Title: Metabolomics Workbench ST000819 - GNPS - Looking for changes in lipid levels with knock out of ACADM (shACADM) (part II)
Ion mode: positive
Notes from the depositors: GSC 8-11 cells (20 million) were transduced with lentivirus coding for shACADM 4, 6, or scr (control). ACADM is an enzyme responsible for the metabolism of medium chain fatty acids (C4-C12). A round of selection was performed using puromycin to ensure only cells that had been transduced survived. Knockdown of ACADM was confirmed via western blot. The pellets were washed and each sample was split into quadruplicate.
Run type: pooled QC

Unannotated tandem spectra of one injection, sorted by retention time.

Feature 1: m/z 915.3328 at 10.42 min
609.864 [32]
610.870 [332]
611.877 [349]
612.883 [210]
613.889 [86]
614.899 [10]
896.866 [18]
915.329 [999]

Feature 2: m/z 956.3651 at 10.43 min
59.060 [25]
59.068 [51]
74.097 [40]
74.105 [23]
100.118 [24]
602.521 [29]
626.514 [59]
939.805 [18]
956.356 [999]

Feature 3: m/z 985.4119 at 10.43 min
88.113 [99]
89.118 [6]
102.129 [102]
985.399 [999]

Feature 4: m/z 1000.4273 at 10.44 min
88.113 [55]
102.090 [25]
102.129 [136]
116.145 [65]
614.622 [17]
655.558 [30]
894.852 [38]
894.879 [32]
983.781 [17]
1000.436 [999]

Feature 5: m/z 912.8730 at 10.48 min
264.268 [174]
565.519 [142]
591.535 [385]
613.516 [114]
614.621 [148]
625.519 [115]
630.617 [208]
632.631 [999]
894.858 [681]
895.771 [168]

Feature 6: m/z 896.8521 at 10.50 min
88.114 [139]
89.118 [31]
577.514 [39]
579.534 [20]
597.498 [16]
599.473 [16]
599.506 [44]
879.701 [17]
879.738 [27]
896.851 [999]

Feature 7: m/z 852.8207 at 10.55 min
550.489 [63]
551.499 [246]
552.504 [542]
553.509 [554]
577.517 [255]
578.520 [839]
579.523 [999]
580.535 [31]
581.539 [37]
607.551 [51]

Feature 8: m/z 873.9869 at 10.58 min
574.488 [212]
574.587 [504]
575.500 [339]
576.503 [999]
578.517 [202]
599.503 [289]
600.500 [914]
602.520 [155]
758.568 [141]
856.734 [453]

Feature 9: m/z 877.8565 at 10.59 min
575.502 [176]
576.505 [322]
577.516 [691]
578.519 [999]
579.532 [161]
580.536 [289]
603.532 [510]
604.535 [867]
606.550 [50]
860.776 [89]

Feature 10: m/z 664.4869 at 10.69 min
369.350 [999]
495.260 [55]
496.271 [73]
552.329 [73]
608.387 [103]
629.535 [137]
647.441 [104]
647.542 [60]
647.566 [57]
647.666 [73]

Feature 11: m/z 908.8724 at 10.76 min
578.518 [217]
579.522 [228]
604.534 [148]
605.541 [423]
606.545 [757]
607.550 [983]
608.559 [999]
609.562 [681]
634.576 [185]
635.585 [207]

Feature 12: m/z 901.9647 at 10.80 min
577.514 [273]
579.532 [185]
601.520 [479]
602.518 [999]
602.623 [825]
603.534 [368]
604.535 [547]
605.547 [254]
884.777 [277]
884.861 [177]

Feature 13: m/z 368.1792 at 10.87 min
88.114 [999]
101.064 [289]
102.096 [314]
102.128 [517]
116.146 [372]
267.227 [226]
333.272 [336]
351.223 [259]
351.238 [647]
351.296 [668]

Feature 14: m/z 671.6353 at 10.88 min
135.118 [22]
161.130 [27]
369.351 [247]
370.354 [858]
371.178 [23]
371.358 [999]
372.361 [496]
671.640 [810]

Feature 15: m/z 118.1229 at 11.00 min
58.070 [123]
72.084 [176]
74.062 [53]
75.101 [47]
76.107 [31]
86.099 [999]
100.114 [63]
101.122 [105]
118.125 [759]

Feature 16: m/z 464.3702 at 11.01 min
74.099 [706]
88.117 [59]
343.021 [60]
429.079 [44]
429.382 [52]
431.073 [45]
447.107 [68]
447.338 [61]
447.382 [45]
464.372 [999]

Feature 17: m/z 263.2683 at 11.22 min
86.098 [118]
132.139 [999]
146.154 [27]
263.269 [314]

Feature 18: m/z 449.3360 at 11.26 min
59.064 [550]
88.115 [20]
102.130 [22]
127.087 [22]
362.222 [49]
389.042 [54]
389.233 [23]
391.234 [18]
432.391 [19]
449.336 [999]

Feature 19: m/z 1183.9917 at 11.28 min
429.371 [561]
430.380 [14]
445.366 [251]
503.419 [28]
884.769 [12]
1183.990 [999]

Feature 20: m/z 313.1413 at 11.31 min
88.113 [43]
91.056 [745]
149.023 [999]
205.086 [303]
239.069 [44]
269.034 [57]
278.219 [65]
296.195 [75]
296.228 [201]
313.143 [675]

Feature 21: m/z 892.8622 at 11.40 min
577.516 [72]
591.570 [154]
593.583 [556]
619.599 [644]
621.612 [103]
647.629 [144]
827.661 [143]
857.706 [157]
875.837 [138]
892.861 [999]

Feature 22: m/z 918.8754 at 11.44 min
575.500 [84]
603.536 [18]
617.589 [21]
619.598 [154]
621.617 [359]
645.616 [455]
647.633 [71]
673.652 [50]
901.860 [75]
918.866 [999]

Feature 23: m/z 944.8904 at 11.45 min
369.351 [34]
573.483 [10]
575.502 [22]
601.513 [81]
645.614 [409]
647.630 [421]
671.630 [131]
673.645 [52]
927.870 [123]
944.887 [999]

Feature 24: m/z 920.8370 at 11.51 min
367.334 [26]
369.351 [89]
535.467 [17]
623.573 [697]
647.573 [166]
903.807 [16]
920.838 [999]

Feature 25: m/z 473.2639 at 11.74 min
59.063 [150]
88.113 [22]
102.130 [7]
132.138 [8]
353.196 [7]
378.915 [16]
413.267 [105]
414.266 [8]
455.957 [10]
473.264 [999]

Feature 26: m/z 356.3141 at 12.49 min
88.114 [999]
102.128 [207]
227.127 [130]
249.185 [77]
253.144 [40]
339.207 [114]
339.250 [63]
339.289 [64]
339.323 [68]
356.315 [799]

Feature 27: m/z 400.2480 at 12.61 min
74.098 [27]
88.114 [999]
102.129 [54]
132.138 [24]
271.154 [71]
315.188 [21]
383.229 [33]
383.278 [114]
383.348 [23]
400.249 [591]

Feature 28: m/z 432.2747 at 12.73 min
88.114 [39]
107.086 [28]
119.086 [424]
133.086 [36]
135.080 [166]
281.138 [86]
397.298 [23]
415.210 [999]
415.253 [143]
432.279 [316]

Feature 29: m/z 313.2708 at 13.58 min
91.055 [760]
149.023 [999]
205.085 [321]
239.069 [47]
269.034 [67]
278.220 [80]
295.223 [64]
296.191 [51]
296.228 [223]
313.270 [191]

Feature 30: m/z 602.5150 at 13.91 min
88.076 [10]
88.113 [422]
212.119 [9]
602.518 [999]

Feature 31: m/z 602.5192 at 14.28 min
88.114 [483]
212.117 [19]
602.516 [999]

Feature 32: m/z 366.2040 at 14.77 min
88.113 [613]
201.045 [88]
279.093 [999]
331.257 [35]
349.268 [26]

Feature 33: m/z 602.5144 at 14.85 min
88.113 [400]
212.120 [19]
525.219 [10]
602.516 [999]

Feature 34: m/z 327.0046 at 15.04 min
98.985 [876]
152.062 [286]
153.069 [212]
174.991 [588]
215.024 [409]
233.036 [169]
251.000 [569]
251.046 [268]
266.988 [364]
327.006 [999]

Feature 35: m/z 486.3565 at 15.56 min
59.063 [23]
88.114 [375]
102.128 [31]
355.290 [30]
399.241 [23]
399.259 [43]
426.165 [40]
451.380 [53]
469.419 [31]
486.355 [999]

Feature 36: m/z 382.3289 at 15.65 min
88.113 [999]
102.092 [50]
102.129 [145]
116.143 [65]
295.206 [54]
347.216 [46]
347.229 [52]
347.261 [54]
365.232 [62]
365.283 [165]

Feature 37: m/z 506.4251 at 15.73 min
88.113 [319]
102.127 [23]
116.144 [999]
506.419 [526]

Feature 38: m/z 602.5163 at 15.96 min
88.113 [437]
212.119 [21]
525.220 [12]
542.229 [17]
567.454 [10]
602.513 [999]

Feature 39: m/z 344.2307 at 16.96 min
88.114 [86]
98.985 [91]
174.991 [83]
215.026 [50]
251.000 [91]
309.206 [42]
327.008 [225]
327.078 [999]
327.202 [262]
344.229 [251]

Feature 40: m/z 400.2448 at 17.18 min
74.098 [29]
88.113 [999]
102.129 [37]
132.138 [35]
271.155 [60]
339.969 [44]
383.232 [26]
383.280 [107]
383.341 [21]
400.249 [530]

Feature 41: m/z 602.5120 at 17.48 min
88.113 [390]
212.120 [14]
537.270 [11]
602.516 [999]

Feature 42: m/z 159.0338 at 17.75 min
54.989 [136]
55.022 [35]
56.968 [38]
71.954 [59]
97.065 [106]
98.977 [999]
113.060 [24]
141.052 [36]
141.090 [197]
159.031 [66]

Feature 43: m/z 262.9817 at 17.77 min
82.999 [73]
86.098 [138]
101.009 [130]
104.993 [128]
132.138 [999]
143.019 [94]
143.055 [167]
203.076 [102]
203.112 [122]
262.981 [334]

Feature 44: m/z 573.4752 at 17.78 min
59.063 [999]
327.073 [45]
529.104 [230]
556.308 [354]

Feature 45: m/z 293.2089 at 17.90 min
84.078 [32]
88.113 [96]
102.129 [195]
143.153 [39]
192.107 [74]
210.163 [70]
237.119 [62]
276.108 [36]
276.137 [49]
293.205 [999]

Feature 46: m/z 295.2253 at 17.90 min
137.102 [474]
161.097 [999]
201.051 [382]
203.103 [384]
221.124 [468]
222.125 [503]
231.215 [342]
277.218 [733]
278.188 [375]
278.252 [450]

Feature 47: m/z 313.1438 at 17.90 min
59.064 [104]
91.056 [753]
149.023 [999]
205.084 [368]
239.067 [57]
277.209 [33]
278.217 [104]
295.238 [59]
296.235 [137]
313.143 [556]

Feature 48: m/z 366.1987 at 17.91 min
88.113 [292]
201.044 [79]
279.093 [999]
296.911 [26]
331.208 [46]
331.953 [44]
349.196 [35]
349.237 [39]
349.292 [35]
366.201 [380]

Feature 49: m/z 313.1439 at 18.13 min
59.065 [63]
91.056 [741]
149.023 [999]
205.086 [345]
239.073 [42]
278.221 [56]
295.228 [42]
296.203 [46]
296.231 [186]
313.142 [636]

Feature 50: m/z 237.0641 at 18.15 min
88.113 [29]
98.976 [999]
136.921 [42]
158.997 [709]
159.033 [391]
159.070 [36]
219.018 [70]
219.054 [215]
219.089 [124]
219.138 [23]

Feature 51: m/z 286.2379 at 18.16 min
59.065 [62]
141.127 [64]
155.143 [61]
215.180 [98]
223.205 [96]
233.190 [94]
251.199 [677]
269.211 [999]
269.248 [53]
286.237 [353]

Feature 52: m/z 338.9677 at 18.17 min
98.976 [279]
158.996 [483]
174.936 [86]
218.921 [83]
219.016 [309]
219.054 [73]
238.104 [57]
256.965 [880]
260.957 [62]
338.966 [999]

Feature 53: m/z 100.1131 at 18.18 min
53.046 [35]
55.059 [699]
58.072 [39]
59.070 [35]
83.088 [620]
100.114 [999]

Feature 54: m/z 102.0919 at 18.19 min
58.069 [128]
60.048 [999]
60.084 [216]
74.098 [80]
84.083 [20]
102.092 [143]

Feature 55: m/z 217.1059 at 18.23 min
59.064 [131]
98.977 [458]
156.983 [41]
157.018 [155]
158.012 [326]
173.081 [50]
175.982 [39]
200.096 [78]
200.128 [84]
217.103 [999]

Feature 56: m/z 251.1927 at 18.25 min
102.130 [95]
121.028 [141]
135.119 [72]
149.024 [999]
149.058 [162]
177.054 [223]
205.086 [151]
209.184 [220]
233.118 [92]
251.192 [849]

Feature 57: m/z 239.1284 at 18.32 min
98.977 [129]
105.033 [419]
127.052 [88]
155.049 [141]
160.995 [96]
163.075 [999]
170.083 [105]
180.977 [134]
197.094 [229]
197.136 [136]

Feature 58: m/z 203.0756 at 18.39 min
82.999 [893]
101.009 [807]
123.080 [91]
143.019 [275]
143.055 [999]
151.075 [102]
161.067 [89]
168.102 [146]
186.112 [193]
203.078 [261]

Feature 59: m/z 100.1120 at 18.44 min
53.041 [20]
55.058 [877]
59.056 [35]
59.065 [19]
83.088 [767]
100.114 [999]

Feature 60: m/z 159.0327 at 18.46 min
54.990 [125]
56.967 [21]
71.955 [44]
81.067 [20]
97.066 [90]
98.976 [999]
99.979 [20]
141.091 [123]
159.033 [52]

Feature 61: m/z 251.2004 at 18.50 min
98.976 [48]
121.028 [113]
149.023 [999]
149.056 [71]
177.054 [217]
205.088 [81]
205.126 [78]
214.953 [50]
233.115 [95]
233.183 [48]
